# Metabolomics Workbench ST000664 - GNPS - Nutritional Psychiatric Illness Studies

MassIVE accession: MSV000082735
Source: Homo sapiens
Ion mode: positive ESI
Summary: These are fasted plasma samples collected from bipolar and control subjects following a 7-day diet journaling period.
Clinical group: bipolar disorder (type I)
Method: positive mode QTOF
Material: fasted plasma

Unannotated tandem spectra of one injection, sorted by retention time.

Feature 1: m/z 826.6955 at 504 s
184.073,34
654.615,14
768.573,2
778.600,32
815.696,100
816.695,7

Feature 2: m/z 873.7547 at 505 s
184.073,17
815.696,100
873.750,13

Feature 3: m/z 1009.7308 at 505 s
184.073,14
815.698,100
1009.724,22

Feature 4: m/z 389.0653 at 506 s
116.968,27
134.978,4
195.037,100
371.057,20
389.068,6

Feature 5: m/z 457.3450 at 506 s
59.063,3
118.924,3
162.947,12
184.076,2
217.014,3
222.016,4
232.987,5
264.269,12
308.215,6
314.983,8
388.790,3
396.989,18
418.320,23
418.340,6
418.818,6
419.331,4
427.329,100
427.826,27
433.014,2
436.332,7
457.350,15

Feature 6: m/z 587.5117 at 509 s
59.063,39
85.102,1
116.967,2
195.036,15
196.041,4
264.268,12
265.263,3
265.280,10
299.265,2
313.272,10
314.278,6
314.295,1
370.371,1
393.034,3
393.295,4
552.501,16
552.523,5
569.550,3
570.263,2
570.436,4
572.098,3
587.515,100

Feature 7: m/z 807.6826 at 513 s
59.063,7
184.072,5
185.076,1
370.357,1
431.352,1
624.503,2
624.559,4
645.613,1
666.575,1
712.329,1
745.539,1
746.592,1
747.605,11
747.654,1
748.493,2
748.557,3
748.605,1
749.611,1
764.562,1
784.797,1
807.675,100

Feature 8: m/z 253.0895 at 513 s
59.063,45
88.938,3
114.954,2
116.969,70
134.979,5
152.990,3
195.037,100
253.092,10

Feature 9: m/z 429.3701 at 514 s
59.061,3
116.968,4
149.098,2
163.110,2
165.091,26
177.093,5
191.107,5
195.035,12
201.125,3
205.117,7
219.144,4
289.216,2
311.020,4
317.248,2
331.268,2
345.278,3
371.057,33
383.338,4
399.286,4
401.347,2
411.373,2
429.375,100

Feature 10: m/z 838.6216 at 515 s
184.073,4
217.018,3
633.636,3
644.593,38
654.617,9
655.614,63
761.502,4
778.578,3
778.607,8
779.610,100
838.611,14

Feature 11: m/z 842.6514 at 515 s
116.968,7
184.073,79
185.079,7
195.036,100
630.609,8
657.577,3
782.555,3
783.642,5
784.579,30
824.699,5
840.022,4

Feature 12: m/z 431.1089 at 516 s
116.968,13
134.979,4
195.036,66
237.083,100
431.115,9

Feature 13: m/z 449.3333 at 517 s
59.063,100
116.967,14
195.030,13
195.049,13
254.085,18
254.992,6
362.903,4
419.311,12
419.345,19
428.837,28

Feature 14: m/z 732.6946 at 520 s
59.063,13
184.073,43
185.075,3
339.288,2
483.367,2
591.576,2
633.606,4
633.644,7
647.604,5
656.625,6
674.659,1
715.567,11
732.690,100

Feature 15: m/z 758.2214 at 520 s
147.065,2
184.074,10
207.033,1
221.084,3
225.045,1
266.999,1
281.050,14
295.109,1
299.063,2
326.965,1
341.018,7
355.070,5
359.026,1
415.036,4
429.087,9
445.125,1
478.327,1
503.108,12
563.072,1
755.795,1
756.153,1
758.220,100

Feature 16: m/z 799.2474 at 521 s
59.063,10
184.074,6
217.018,52
411.044,100
587.053,14
605.073,30
781.074,5
799.244,89

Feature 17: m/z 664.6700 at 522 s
59.063,14
264.270,3
265.272,5
266.289,4
278.281,12
279.287,12
280.289,6
296.303,4
365.305,3
368.391,2
495.280,2
496.261,2
496.281,3
552.326,2
608.398,7
616.622,4
628.633,8
629.540,13
646.639,88
647.540,13
647.578,2
664.666,100

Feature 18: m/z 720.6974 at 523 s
59.063,9
184.075,2
264.269,1
579.540,11
626.612,1
644.629,2
644.653,1
662.664,1
718.360,1
720.697,100

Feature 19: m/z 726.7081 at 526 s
59.063,13
165.090,3
337.275,2
370.365,2
441.251,2
453.353,3
543.483,3
543.521,6
557.539,3
579.553,3
583.441,4
585.530,2
611.548,2
620.617,2
650.626,2
667.485,3
668.607,7
668.632,3
668.657,4
685.417,2
691.572,3
726.706,100

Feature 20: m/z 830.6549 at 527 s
184.073,100
185.076,15
195.036,53
618.010,3
618.632,3
689.643,3
770.585,4
771.495,7
812.706,4

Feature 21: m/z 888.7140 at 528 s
59.063,7
195.035,27
253.090,100
658.601,4
694.685,17
747.664,3
829.619,9
830.671,4
830.709,4
830.731,4
853.707,5
853.730,7

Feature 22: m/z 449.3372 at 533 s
59.063,100
116.967,5
170.905,4
195.039,11
196.043,8
197.045,2
253.083,2
254.086,3
255.003,7
255.097,4
272.982,2
345.227,3
368.334,4
372.784,3
386.348,4
391.072,3
408.984,3
419.311,5
419.334,5
431.014,4
431.188,2
449.338,97

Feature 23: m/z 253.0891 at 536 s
59.063,46
88.938,3
114.953,2
116.969,74
134.979,7
152.988,3
195.037,100
253.092,10

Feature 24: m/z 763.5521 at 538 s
59.063,15
111.091,3
184.072,36
185.076,4
186.075,3
264.265,5
319.198,8
447.314,7
447.335,5
507.355,6
632.625,25
650.646,9
658.647,5
672.657,7
734.797,2
763.553,100

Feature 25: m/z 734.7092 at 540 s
59.063,10
184.074,17
369.353,1
435.351,1
437.363,13
439.377,2
463.360,2
463.385,6
489.395,5
491.403,5
491.423,5
517.403,2
545.453,3
547.483,1
573.475,3
573.501,6
609.295,2
635.655,9
658.644,10
674.629,11
734.710,100

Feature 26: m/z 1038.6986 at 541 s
116.969,3
195.036,64
310.309,2
371.054,70
389.065,100
429.383,2
613.546,2
616.575,2
672.621,4
837.677,3
844.673,10
844.701,5
934.624,2
985.724,4
985.774,2
1003.764,2
1021.805,2
1021.825,9

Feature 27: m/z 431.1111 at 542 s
116.968,14
134.978,2
195.035,59
237.084,100
431.111,8

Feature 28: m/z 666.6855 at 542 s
59.063,11
266.276,2
278.285,6
279.286,14
280.286,4
311.295,3
369.351,18
551.498,3
608.629,3
630.652,9
631.527,3
631.562,4
646.553,1
646.651,1
648.550,2
648.588,2
648.655,65
649.521,2
666.681,100

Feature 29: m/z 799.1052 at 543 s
217.017,58
393.036,3
411.047,100
587.054,4
605.075,31
799.103,21

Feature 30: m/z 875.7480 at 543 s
59.063,4
184.074,2
195.034,1
575.503,1
577.519,2
578.523,2
602.529,1
771.583,1
790.573,1
815.429,1
815.598,1
816.604,1
817.646,1
817.722,1
824.475,1
840.712,1
872.915,2
875.744,100

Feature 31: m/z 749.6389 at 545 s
59.063,4
184.078,3
264.270,14
282.278,4
432.360,5
433.356,5
491.299,3
614.611,4
614.639,5
632.632,100
650.640,29
667.626,3
709.379,3
749.632,67

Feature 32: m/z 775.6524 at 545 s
59.063,7
111.092,3
112.091,1
184.074,4
185.079,1
208.041,1
221.091,1
262.258,2
371.101,1
445.198,3
445.218,1
463.217,1
464.218,1
600.491,1
632.647,1
658.641,1
658.658,3
676.670,2
715.457,19
716.439,1
716.484,1
775.644,100

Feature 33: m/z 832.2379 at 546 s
184.072,2
207.035,1
221.083,4
266.997,1
281.051,9
295.103,1
299.058,1
341.016,3
355.070,22
369.124,1
400.987,1
415.023,1
415.039,2
429.085,3
489.056,1
503.105,5
577.125,2
649.503,2
772.603,1
773.508,2
815.225,1
832.239,100

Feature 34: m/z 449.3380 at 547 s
59.063,87
60.072,3
116.973,4
117.973,5
195.033,11
214.956,6
217.010,4
254.101,2
255.099,18
266.942,4
362.882,10
419.302,3
449.340,100

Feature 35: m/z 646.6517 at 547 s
252.269,2
264.270,9
266.283,2
278.283,29
282.284,1
292.284,1
292.303,1
296.294,5
368.393,1
369.353,1
370.361,2
441.300,1
588.417,1
591.399,1
616.621,2
628.633,9
646.644,100

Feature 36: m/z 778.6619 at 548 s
184.076,3
209.014,7
221.046,27
237.041,4
461.304,8
473.328,31
491.331,11
491.350,5
575.524,3
577.510,11
577.540,2
595.468,3
713.566,11
718.485,3
718.577,4
719.416,3
719.469,5
720.677,3
725.602,18
743.620,95
761.630,36
778.658,100

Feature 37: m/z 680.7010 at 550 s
59.063,16
277.219,1
365.326,1
367.334,4
369.349,24
383.337,2
439.202,5
495.266,13
551.326,11
565.525,2
607.392,19
607.430,1
621.045,2
645.563,8
662.670,6
663.453,57
678.528,1
680.701,100

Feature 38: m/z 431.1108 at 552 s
116.969,17
134.978,4
195.036,69
237.083,100
431.110,11

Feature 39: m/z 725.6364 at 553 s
59.063,16
60.065,1
60.069,1
264.266,1
542.483,2
542.504,1
666.462,1
666.487,3
708.524,1
708.555,1
725.639,100

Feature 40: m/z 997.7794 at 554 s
59.063,2
165.094,2
417.374,2
429.373,79
430.380,14
445.367,28
488.432,8
503.425,3
504.432,5
939.711,2
997.777,100

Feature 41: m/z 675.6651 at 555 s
360.352,46
640.626,100
658.638,3
675.664,10

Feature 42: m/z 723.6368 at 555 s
59.063,16
335.225,1
370.354,1
426.394,1
529.268,1
608.566,1
608.585,1
647.658,1
660.637,1
663.468,1
664.644,3
665.655,1
681.628,1
688.628,1
705.698,1
706.486,2
706.515,1
721.302,1
721.356,1
723.638,100

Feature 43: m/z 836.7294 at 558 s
184.075,4
491.408,4
515.406,2
523.473,7
537.451,35
549.488,29
551.500,2
563.467,29
565.478,17
577.517,11
591.494,18
597.493,3
599.496,4
621.487,3
623.516,2
647.506,2
653.604,2
680.618,3
776.649,4
777.592,3
819.707,14
836.723,100

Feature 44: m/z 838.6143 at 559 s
184.073,2
419.243,12
498.305,3
543.443,3
680.618,5
761.502,6
773.546,5
778.587,100
838.614,88

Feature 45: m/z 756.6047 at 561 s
184.074,1
337.241,23
355.252,4
397.293,2
416.307,1
696.585,35
714.598,2
756.606,100

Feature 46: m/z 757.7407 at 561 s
83.087,2
100.113,30
184.073,2
337.241,11
338.245,7
355.253,2
356.257,1
397.287,2
398.297,1
696.581,1
697.590,31
715.608,1
755.310,1
755.343,1
757.742,100

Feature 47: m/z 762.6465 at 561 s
184.074,4
343.261,2
463.379,7
465.394,19
467.409,2
489.392,2
491.409,12
493.428,2
517.423,3
519.443,4
545.457,7
547.472,5
573.489,10
575.498,4
601.515,5
680.620,84
702.600,5
745.636,3
762.647,100

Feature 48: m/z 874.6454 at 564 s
59.063,2
217.018,47
575.501,4
577.511,4
601.510,2
680.619,100
874.647,84

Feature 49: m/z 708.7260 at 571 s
59.063,15
133.101,1
135.115,1
295.219,1
295.236,1
305.247,2
367.342,4
369.335,6
369.354,20
369.388,5
370.362,7
385.329,1
411.360,4
472.484,1
593.507,1
673.585,34
691.546,5
691.597,12
708.730,100

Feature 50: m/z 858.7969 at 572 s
59.062,2
184.073,5
195.035,4
311.256,2
313.273,2
547.471,100
549.486,63
573.487,6
575.501,27
585.451,3
587.464,4
599.499,2
613.479,3
763.499,3
823.678,4
841.690,32

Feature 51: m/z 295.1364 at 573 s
116.968,54
134.980,6
152.990,2
195.037,87
237.084,100
295.135,4

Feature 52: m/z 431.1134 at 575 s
116.969,18
134.980,4
152.990,3
195.036,72
237.084,100
431.114,7

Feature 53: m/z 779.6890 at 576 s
59.063,11
193.017,1
221.050,2
222.050,1
237.049,1
462.297,1
473.327,1
474.333,4
492.334,1
492.357,1
508.433,1
726.617,2
732.565,1
744.623,18
761.743,1
762.606,1
762.626,2
762.648,1
777.179,1
779.680,100

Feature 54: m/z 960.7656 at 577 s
59.061,2
184.070,2
195.040,1
339.292,2
573.475,3
623.500,11
625.486,3
625.530,2
647.484,2
647.510,4
649.518,54
649.553,2
651.541,23
663.490,3
766.585,5
782.564,2
900.665,4
925.779,8
943.690,5
943.741,23
943.797,8
960.768,100

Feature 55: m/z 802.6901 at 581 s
184.074,6
236.233,2
262.254,2
264.268,16
502.498,13
503.408,3
505.423,4
507.436,2
520.507,4
522.522,7
531.433,3
533.463,2
543.428,3
545.455,3
547.470,3
573.488,3
575.496,2
601.520,11
784.751,77
785.663,2
802.686,100

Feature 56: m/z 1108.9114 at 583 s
263.237,2
265.251,2
369.353,38
387.260,1
395.366,3
397.381,5
423.269,4
677.497,6
679.513,1
679.527,2
705.528,39
705.565,4
872.697,1
911.485,2
983.476,3
995.547,2
1025.531,2
1025.593,2
1050.817,2
1073.618,3
1073.854,3
1108.900,100

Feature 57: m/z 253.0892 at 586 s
59.064,41
88.938,3
114.953,3
116.969,74
134.980,6
152.989,2
195.037,100
253.093,9

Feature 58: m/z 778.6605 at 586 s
221.047,20
473.326,24
479.410,46
481.424,96
493.427,32
505.422,35
507.438,87
519.440,69
521.458,33
522.522,43
533.452,35
535.471,46
540.530,12
547.474,21
561.486,83
563.499,14
575.499,30
577.516,19
589.520,24
743.620,100
760.748,14
761.636,33

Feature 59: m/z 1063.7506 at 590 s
116.969,3
195.036,53
237.080,3
445.369,2
811.647,3
821.660,2
822.655,1
827.765,3
847.638,1
847.668,4
871.650,2
873.675,3
873.704,2
983.543,2
1046.922,1
1063.745,100

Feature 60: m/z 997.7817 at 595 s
165.093,2
195.036,37
196.041,7
429.371,100
430.377,3
445.365,8
823.693,3
